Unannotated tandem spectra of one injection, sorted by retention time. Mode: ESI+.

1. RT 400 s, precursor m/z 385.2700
126.0794[18]; 155.0825[10];
157.0979[6]; 175.1081[26];
185.0932[100]; 186.0962[9];
203.1030[26]

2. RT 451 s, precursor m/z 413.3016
116.0709[7]; 126.0793[15];
127.0817[5]; 155.0821[9];
175.1091[26]; 176.1116[3];
185.0930[100]; 186.0963[11];
203.1044[24]

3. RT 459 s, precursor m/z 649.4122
275.2572[7]; 297.2401[100];
298.2433[14]; 309.2782[5];
649.4113[83]

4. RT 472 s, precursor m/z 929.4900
385.2934[100]; 386.2966[23];
387.2996[5]; 487.2319[22];
488.2356[5]

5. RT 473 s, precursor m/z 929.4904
385.2928[100]; 386.2971[28];
387.3001[4]; 487.2323[27];
488.2365[9]

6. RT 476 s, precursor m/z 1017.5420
429.3192[100]; 430.3225[33];
431.3252[8]; 531.2560[15];
532.2584[5]

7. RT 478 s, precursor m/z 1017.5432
429.3184[100]; 430.3216[31];
431.3264[9]; 531.2571[25];
532.2631[4]; 533.2570[4]

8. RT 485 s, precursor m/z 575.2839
301.1394[4]; 455.3356[7];
456.3400[3]; 471.3218[2];
495.3231[4]; 575.2828[100]

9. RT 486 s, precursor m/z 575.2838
455.3323[13]; 456.3350[3];
575.2823[100]

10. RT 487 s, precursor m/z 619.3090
133.0873[4]; 477.9885[4];
499.3603[7]; 619.3083[100]

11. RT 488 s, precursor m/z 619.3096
333.1880[3]; 499.3577[7];
539.3534[3]; 540.0032[3];
619.3088[100]

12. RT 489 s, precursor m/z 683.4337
339.1524[3]; 683.4324[100]

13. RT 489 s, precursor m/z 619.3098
133.0863[2]; 280.1559[1];
499.3608[7]; 500.3652[4];
619.3094[100]

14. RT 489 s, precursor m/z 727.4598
727.4577[100]

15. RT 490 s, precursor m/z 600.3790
133.0858[6]; 517.3723[100];
518.3743[82]; 519.3752[25];
520.3809[5]; 600.3750[41]

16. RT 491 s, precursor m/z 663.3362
133.0843[2]; 543.3877[6];
663.3348[100]

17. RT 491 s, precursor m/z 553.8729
133.0860[7]; 177.1129[7];
473.3456[100]; 474.3478[31];
475.3490[6]; 551.3556[33];
552.3610[16]

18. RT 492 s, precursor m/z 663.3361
543.3869[5]; 544.3889[2];
561.3961[1]; 562.4048[1];
563.4019[1]; 663.3354[100]

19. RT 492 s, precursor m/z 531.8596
133.0861[100]; 166.0897[38];
177.1140[56]; 221.1417[46];
257.2519[30]; 289.1635[43];
291.2305[29]; 333.1829[40];
375.1935[36]

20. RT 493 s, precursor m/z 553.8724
199.0911[5]; 465.2448[4];
473.3448[40]; 474.3463[10];
551.3538[100]; 552.3583[46]

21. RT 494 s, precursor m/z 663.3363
133.0879[1]; 265.0994[1];
490.3119[1]; 543.3868[6];
544.3891[1]; 561.3977[1];
562.3997[1]; 563.4034[2];
583.3788[1]; 663.3359[100]

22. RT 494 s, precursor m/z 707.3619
133.0902[1]; 177.1115[1];
587.4114[4]; 588.4139[1];
605.4199[1]; 606.4265[2];
607.4316[3]; 608.4206[1];
707.3616[100]

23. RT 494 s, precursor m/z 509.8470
133.0875[3]; 144.0790[4];
333.1896[3]; 421.2193[3];
507.3283[100]; 508.3330[42]

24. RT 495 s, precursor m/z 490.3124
133.0871[6]; 144.0767[6];
166.0931[4]; 177.1123[4];
289.1668[3]; 333.1866[5];
365.1456[3]; 377.2119[3];
401.1597[3]; 419.1779[5];
487.3583[3]; 487.8037[3];
488.3051[3]; 490.3111[100]

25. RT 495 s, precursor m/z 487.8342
133.0856[87]; 144.0773[45];
166.0899[50]; 177.1144[72];
221.1379[37]; 289.1649[74];
333.1875[56]; 365.1459[59];
377.2143[43]; 383.1532[39];
401.1637[100]; 419.1817[47];
481.2661[47]; 485.3415[29]

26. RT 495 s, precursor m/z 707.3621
133.0876[2]; 177.1147[1];
587.4125[3]; 588.4163[1];
589.4248[1]; 605.4205[3];
606.4282[3]; 607.4257[4];
608.4306[1]; 705.4760[1];
707.3621[100]

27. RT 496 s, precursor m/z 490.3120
133.0877[10]; 177.1071[6];
289.1656[6]; 383.1553[6];
401.1657[15]; 402.1773[9];
419.1805[8]; 481.2669[7];
490.3114[100]

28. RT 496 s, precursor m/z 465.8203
133.0866[10]; 144.0779[8];
177.1123[8]; 289.1620[4];
333.1883[5]; 377.2131[4];
419.1797[4]; 463.3025[100];
464.3046[53]

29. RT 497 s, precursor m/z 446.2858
133.0878[6]; 144.0767[5];
177.1104[6]; 221.1390[7];
333.1927[6]; 419.1722[5];
443.3459[8]; 443.7797[10];
446.2845[100]

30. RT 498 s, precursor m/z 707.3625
133.0868[3]; 169.1960[2];
587.4105[3]; 607.4296[4];
707.3616[100]

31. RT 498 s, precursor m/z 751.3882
133.0871[2]; 177.1142[3];
631.4375[3]; 649.4485[3];
650.4531[6]; 651.4594[5];
652.4530[2]; 751.3874[100]

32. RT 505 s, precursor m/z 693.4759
133.0844[1]; 184.0716[1];
693.4743[100]

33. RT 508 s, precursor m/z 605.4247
605.4234[100]

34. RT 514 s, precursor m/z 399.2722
311.2948[19]; 312.2994[6];
341.2655[5]; 341.3048[3];
399.2724[100]

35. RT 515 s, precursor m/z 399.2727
311.2944[14]; 312.2968[4];
341.2698[3]; 399.2722[100]

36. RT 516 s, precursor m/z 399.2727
311.2948[36]; 312.2977[6];
341.2651[8]; 341.3049[4];
399.2721[100]

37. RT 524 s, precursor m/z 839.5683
839.5682[100]

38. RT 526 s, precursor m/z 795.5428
365.1938[2]; 392.3107[3];
425.2143[31]; 426.2152[6];
427.2290[2]; 795.5422[100]

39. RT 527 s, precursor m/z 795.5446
134.0873[1]; 392.3150[1];
425.2139[12]; 426.2183[3];
795.5425[100]

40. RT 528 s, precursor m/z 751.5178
383.1837[2]; 751.5179[100]

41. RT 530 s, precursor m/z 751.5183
750.5564[3]; 751.5174[100]

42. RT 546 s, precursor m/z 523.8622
133.0844[91]; 177.1124[89];
221.1415[70]; 333.1917[100];
377.2110[99]; 421.2416[91]

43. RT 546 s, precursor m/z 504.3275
133.0858[16]; 144.0773[5];
177.1138[6]; 333.1845[4];
377.2112[4]; 378.2217[4];
501.3727[4]; 501.8283[4];
504.3270[100]

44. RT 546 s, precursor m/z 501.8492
133.0870[77]; 144.0788[70];
177.1131[100]; 221.1407[35];
289.1638[51]; 333.1883[47];
334.1888[42]; 377.2148[48];
481.2785[38]

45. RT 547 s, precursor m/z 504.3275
133.0862[11]; 144.0788[8];
166.0911[4]; 177.1104[4];
333.1884[4]; 377.2169[8];
501.3752[4]; 504.3265[100]

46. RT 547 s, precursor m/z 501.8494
133.0854[95]; 144.0769[84];
166.0913[53]; 177.1129[100];
221.1423[54]; 333.1866[62];
375.1931[36]; 377.2155[49]

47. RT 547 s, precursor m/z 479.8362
133.0856[100]; 144.0763[90];
177.1121[63]; 333.1887[68];
377.2133[42]; 457.3130[43]

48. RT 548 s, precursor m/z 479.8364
133.0854[93]; 144.0779[73];
166.0887[61]; 177.1141[88];
289.1637[41]; 333.1906[82];
334.1945[44]; 377.2069[100];
403.2322[45]; 413.2868[47];
437.2332[63]

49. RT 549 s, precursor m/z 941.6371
177.1140[3]; 471.2359[13];
941.6364[100]

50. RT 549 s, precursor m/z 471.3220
133.0882[21]; 142.9379[100];
391.2801[21]

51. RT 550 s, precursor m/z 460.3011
144.0751[6]; 177.1125[5];
333.1863[8]; 460.3000[100]

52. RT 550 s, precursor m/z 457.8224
133.0879[29]; 144.0761[13];
177.1125[21]; 221.1380[11];
352.3603[100]; 353.3575[51];
377.2148[13]

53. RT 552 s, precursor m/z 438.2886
438.2871[100]; 438.7873[34]

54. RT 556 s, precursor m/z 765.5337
765.5336[100]

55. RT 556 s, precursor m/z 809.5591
809.5578[100]

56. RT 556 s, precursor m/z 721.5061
133.0859[1]; 721.5067[100]

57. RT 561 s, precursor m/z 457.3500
455.3392[5]; 457.3494[100]

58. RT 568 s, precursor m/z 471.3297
413.3235[10]; 414.3246[3];
471.3301[100]

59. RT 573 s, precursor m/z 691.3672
133.0861[2]; 571.4200[4];
688.4644[4]; 691.3651[100]

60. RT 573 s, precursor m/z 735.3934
379.2818[11]; 633.4554[3];
731.4880[3]; 732.4874[7];
733.4919[4]; 735.3915[100]

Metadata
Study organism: Homo sapiens
MS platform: maXis
Preparation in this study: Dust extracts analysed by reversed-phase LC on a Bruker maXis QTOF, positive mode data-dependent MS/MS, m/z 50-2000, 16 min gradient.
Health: asthma
Material: child mattress dust
Study: Mattress Dust
